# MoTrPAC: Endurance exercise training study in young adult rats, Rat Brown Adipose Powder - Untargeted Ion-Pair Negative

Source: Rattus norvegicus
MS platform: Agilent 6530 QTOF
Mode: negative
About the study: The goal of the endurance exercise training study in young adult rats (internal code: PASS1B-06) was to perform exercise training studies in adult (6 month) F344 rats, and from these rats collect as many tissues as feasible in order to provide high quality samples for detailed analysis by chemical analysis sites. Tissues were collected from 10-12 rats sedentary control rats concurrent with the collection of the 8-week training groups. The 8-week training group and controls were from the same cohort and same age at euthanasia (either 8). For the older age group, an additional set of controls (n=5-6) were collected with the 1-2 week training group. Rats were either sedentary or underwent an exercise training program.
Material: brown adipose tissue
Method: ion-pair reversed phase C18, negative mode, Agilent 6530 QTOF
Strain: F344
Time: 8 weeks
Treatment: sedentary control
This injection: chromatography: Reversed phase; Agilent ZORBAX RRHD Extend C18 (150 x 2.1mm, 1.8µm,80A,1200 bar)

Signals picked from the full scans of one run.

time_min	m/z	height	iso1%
8.34	296.082	2.9e3	-
8.34	658.261	2.2e3	41
8.37	434.072	6.1e3	21
8.37	289.034	2.3e3	-
8.39	354.135	2.9e3	-
8.41	116.929	3.0e3	-
8.45	420.042	3.8e3	-
8.47	321.049	3.7e3	-
8.49	680.112	7.5e3	-
8.49	1027.175	6.3e3	32
8.49	668.112	5.4e3	34
8.49	1029.190	5.1e3	-
8.50	510.062	6.7e3	-
8.50	507.021	5.1e3	-
8.50	509.995	4.5e3	-
8.50	813.073	4.3e3	-
8.50	450.041	4.3e3	-
8.50	526.027	3.9e3	-
8.50	670.093	3.5e3	34
8.50	1081.141	3.3e3	51
8.50	453.015	3.2e3	-
8.50	795.063	2.8e3	-
8.50	899.624	2.7e3	-
8.50	812.037	2.2e3	-
8.50	749.038	2.1e3	-
8.52	1085.148	1.1e4	-
8.52	504.045	8.8e3	20
8.52	791.088	8.4e3	24
8.52	361.075	8.2e3	-
8.52	1096.102	4.8e3	50
8.52	96.970	4.6e3	-
8.52	461.996	4.5e3	-
8.52	211.002	4.1e3	-
8.52	81.873	3.0e3	-
8.52	707.137	2.7e3	-
8.52	62.227	2.6e3	-
8.52	1080.137	2.6e3	-
8.52	91.700	2.3e3	-
8.54	59.959	1.0e4	-
8.54	1055.201	8.7e3	-
8.54	78.960	8.4e3	-
8.54	60.011	6.3e3	-
8.54	59.881	6.1e3	-
8.54	59.909	5.8e3	-
8.54	79.267	5.1e3	-
8.54	60.038	5.0e3	-
8.54	1070.150	5.0e3	68
8.54	60.117	4.9e3	-
8.54	443.987	4.9e3	-
8.54	59.802	4.7e3	-
8.54	885.625	4.7e3	30
8.54	61.116	4.5e3	-
8.54	124.245	4.3e3	-
8.54	61.697	4.2e3	-
8.54	61.063	4.1e3	-
8.54	89.744	3.9e3	-
8.54	79.330	3.9e3	-
8.54	59.854	3.7e3	-
8.54	888.633	3.5e3	77
8.54	61.777	3.4e3	-
8.54	61.168	3.3e3	-
8.54	60.065	3.2e3	-
8.54	896.619	3.1e3	80
8.54	80.566	3.1e3	-
8.54	61.010	3.0e3	-
8.54	80.625	2.9e3	-
8.54	62.334	2.8e3	-
8.54	61.222	2.7e3	-
8.54	91.795	2.7e3	-
8.54	124.315	2.6e3	-
8.54	62.282	2.6e3	-
8.54	100.678	2.6e3	-
8.54	89.651	2.5e3	-
8.54	79.386	2.5e3	-
8.54	80.685	2.4e3	-
8.54	61.539	2.3e3	-
8.54	79.151	2.3e3	-
8.54	124.457	2.3e3	-
8.54	688.507	2.2e3	-
8.54	63.374	2.2e3	-
8.54	102.303	2.1e3	-
8.55	1062.666	8.0e3	20
8.55	1059.158	5.2e3	99
8.55	1056.187	4.7e3	42
8.55	1140.107	4.1e3	45
8.55	63.454	3.9e3	-
8.55	79.210	3.7e3	-
8.55	61.617	3.6e3	-
8.55	61.856	3.1e3	-
8.55	80.507	3.0e3	-
8.55	663.136	2.9e3	-
8.55	81.812	2.5e3	-
8.55	63.294	2.5e3	-
8.55	886.126	2.4e3	59
8.55	62.014	2.3e3	-
8.55	102.370	2.2e3	-
8.55	80.743	2.2e3	-
8.55	149.725	2.1e3	-
8.55	146.084	2.1e3	-
8.57	325.108	1.1e4	13
